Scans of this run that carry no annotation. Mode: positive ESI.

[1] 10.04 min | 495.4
495.3:100 495.6:18 227.0:7 362.9:3 430.9:2 294.9:1 159.0:1 492.5:1 288.9:1 493.6:1 495.5:1 370.3:1 492.8:1 334.2:1 477.0:1 190.0:1 451.1:1 242.3:1

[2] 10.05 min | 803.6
413.3:100 414.3:34 301.1:19 415.3:10 226.9:10 498.9:5 302.1:5 410.5:4 276.1:3 591.4:3 482.0:3 189.0:3 189.1:3 414.5:3 327.5:3 634.9:3 801.5:3 171.0:3

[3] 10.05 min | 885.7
495.3:100 496.3:54 413.3:34 494.6:32 414.3:25 495.6:23 497.3:20 885.6:15 226.9:15 159.0:10 430.9:10 498.3:10 430.6:9 495.2:9 448.9:8 302.1:8 492.5:8 301.1:7

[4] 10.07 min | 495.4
495.3:100 495.6:57 227.0:32 430.9:5 242.3:5 362.9:4 360.3:3 280.9:3 228.0:3 493.5:3 492.6:3 216.4:2 252.1:2 161.5:2 315.0:2 493.3:2 365.5:2 451.1:2

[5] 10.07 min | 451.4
451.4:100 413.3:32 301.1:11 236.9:8 408.7:8 371.2:7 137.1:7 302.6:7 165.9:7 320.9:7 441.1:7 175.0:7 317.9:6 236.1:6 281.9:6 414.3:6 403.3:6

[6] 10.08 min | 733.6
733.5:100 177.1:18 227.0:11 305.2:11 380.2:8 363.9:8 430.9:8 321.9:8 593.8:8 254.9:8 481.6:8 532.8:8 431.9:7 577.4:7 263.1:7 399.3:7 494.6:7 566.9:7

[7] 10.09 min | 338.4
338.3:100 321.3:21 322.3:11 303.3:10 125.1:10 195.2:7 209.2:7 226.2:7 141.6:6 128.1:6 183.2:6 109.1:6 240.3:6 318.8:6 74.9:6 134.0:6 157.3:6 165.2:5

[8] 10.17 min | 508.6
508.6:100 371.2:11 329.0:10 330.4:10 261.1:10 184.9:9 235.1:8 159.0:8 503.4:8 506.3:8 149.1:7 205.2:7 413.3:7 414.8:7 372.1:7 289.8:7 431.2:7 491.8:7

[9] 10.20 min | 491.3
488.8:100 488.3:94 489.3:78 226.9:59 270.3:51 491.4:41 195.1:38 279.1:38 491.5:38 298.8:37 305.1:37 380.8:35 407.9:35 221.1:34 242.3:34 284.8:34 285.1:34 50.0:33

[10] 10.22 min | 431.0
227.0:100 320.9:15 159.0:12 429.3:10 252.9:10 429.3:7 228.0:6 275.9:5 428.3:5 263.0:4 428.2:4 203.7:4 362.9:4 229.0:4 294.9:4 429.1:4 431.0:4 66.6:4

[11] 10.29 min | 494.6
494.6:100 227.0:11 492.6:3 159.0:3 494.5:3 294.9:2 362.9:2 495.0:2 494.3:2 378.8:2 242.3:2 453.8:2 489.8:2 270.3:1 424.7:1 427.4:1 459.8:1 204.4:1

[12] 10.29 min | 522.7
522.6:100 184.9:8 520.6:6 252.9:6 242.3:5 104.9:5 388.9:5 416.5:5 254.1:5 481.3:4 512.8:4 243.3:4 522.7:4 96.3:4 227.0:4 238.2:4 456.8:4 260.2:4

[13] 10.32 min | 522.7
522.6:100 320.9:7 184.9:7 270.3:6 520.6:6 388.8:5 227.0:4 522.7:4 146.1:4 106.2:3 485.0:3 489.3:3 490.3:3 368.9:3 522.3:3 522.4:3 430.9:3 252.9:3

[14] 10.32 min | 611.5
611.4:100 226.9:23 430.9:11 159.0:11 275.1:10 611.5:10 600.4:9 609.5:9 268.8:9 608.9:9 611.8:9 611.3:9 576.4:8 182.3:8 348.5:8 467.5:8 601.0:8 609.7:8

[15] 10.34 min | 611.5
611.4:100 227.0:14 306.9:6 608.9:6 294.9:6 176.0:5 341.6:4 608.7:4 577.3:4 273.2:4 580.3:4 537.4:4 611.5:4 577.4:4 543.0:4 169.1:4 568.4:4 600.9:4

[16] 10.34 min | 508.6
508.6:100 371.2:10 506.6:10 508.7:10 508.8:9 306.9:9 308.9:8 373.2:8 227.0:7 284.3:7 486.8:7 508.3:7 158.9:6 235.1:6 256.3:6 367.1:6 490.5:6 303.8:6

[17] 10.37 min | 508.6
508.6:100 506.6:16 508.3:12 439.1:10 507.0:10 293.9:9 311.6:9 505.3:9 335.3:8 158.9:8 376.8:8 441.2:7 508.6:7 199.7:7 372.2:7 439.1:7 223.5:7 374.3:7

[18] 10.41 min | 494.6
494.6:100 227.0:14 362.9:3 453.8:2 437.8:2 86.7:2 491.4:2 358.2:2 448.2:1 144.9:1 165.4:1 195.4:1 320.9:1 366.3:1 492.7:1 494.3:1 336.2:1 273.3:1

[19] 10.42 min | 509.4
509.3:100 509.6:54 226.9:16 492.6:15 371.2:14 445.0:14 490.5:11 242.3:11 414.3:11 413.0:10 447.9:10 506.6:10 318.8:10 507.5:10 424.8:10 371.8:9 449.8:9 453.8:9

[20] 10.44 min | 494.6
494.6:100 227.0:17 159.0:4 362.9:3 492.6:3 270.3:3 495.0:2 365.8:2 121.1:2 243.9:2 489.8:2 242.3:2 447.8:2 240.3:2 320.9:2 241.2:2 285.5:2 288.9:2

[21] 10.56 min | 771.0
227.0:100 430.9:68 498.9:61 566.9:44 362.9:36 159.0:34 634.9:32 228.0:22 636.9:13 229.0:13 570.9:12 363.0:12 336.9:11 488.8:10 770.9:10 702.9:9 505.0:9 294.9:9

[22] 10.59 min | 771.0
227.0:100 430.9:25 159.0:24 566.9:23 634.9:21 498.9:21 362.9:16 255.1:9 635.9:9 458.8:9 615.8:9 322.3:8 576.9:8 479.7:8 509.5:8 91.0:8 136.3:8 263.1:8

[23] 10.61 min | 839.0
227.0:100 566.9:65 702.9:50 362.9:42 430.9:42 634.9:35 498.9:27 431.9:26 159.0:21 228.0:19 703.9:19 770.8:17 838.8:17 704.9:17 294.9:13 556.9:13 760.9:13 199.0:11

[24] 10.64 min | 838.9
227.0:100 702.9:79 566.9:50 430.9:47 634.9:36 159.0:32 362.9:30 703.9:24 294.9:17 770.9:14 524.8:14 568.9:13 635.9:13 838.6:10 227.0:10 402.8:10 797.2:10 115.9:9

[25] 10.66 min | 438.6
438.5:100 371.2:11 372.0:7 346.8:5 438.8:5 375.3:5 224.1:5 232.9:5 399.2:5 438.2:5 186.9:5 406.7:5 277.2:4 173.2:4 373.1:4 242.3:4 263.1:4 284.9:4

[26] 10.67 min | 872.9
227.0:100 566.9:24 430.9:23 498.9:13 362.9:12 674.4:12 365.7:11 702.9:11 467.2:11 149.1:10 294.9:10 363.0:9 848.8:9 250.1:9 259.9:9 378.9:9 391.0:9 146.7:9

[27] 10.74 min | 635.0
227.0:100 362.9:57 430.9:43 159.0:35 498.9:30 294.9:15 633.4:15 632.9:11 206.1:11 566.9:11 565.3:10 156.1:10 160.0:10 98.5:10 272.2:10 525.3:10 50.5:9 173.2:9

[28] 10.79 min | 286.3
286.3:100 284.3:27 249.1:7 228.1:6 261.9:6 244.8:6 281.9:5 286.2:5 144.1:5 157.1:5 268.3:5 51.6:5 244.9:5 266.3:4 268.3:4 284.3:4 286.1:4 216.9:4

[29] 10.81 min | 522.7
522.6:100 270.3:7 320.9:4 388.8:4 520.6:4 184.9:3 226.9:3 187.3:3 330.9:3 456.8:2 519.4:2 277.1:2 415.5:2 522.5:2 520.8:2 389.5:2 271.3:2 457.3:2

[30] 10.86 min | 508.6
508.6:100 508.5:69 227.0:16 257.3:10 159.0:8 439.2:7 256.3:7 371.2:6 508.6:6 294.9:6 256.3:5 135.1:5 507.1:5 508.5:5 243.9:5 324.4:5 438.3:5 505.8:5

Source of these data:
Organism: Cyanobacteria
Instrument: maXis
Preparation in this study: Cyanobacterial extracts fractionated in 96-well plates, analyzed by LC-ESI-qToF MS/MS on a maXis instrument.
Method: LC-ESI-qToF MS/MS, maXis
Title: Cyanobacteria
Repository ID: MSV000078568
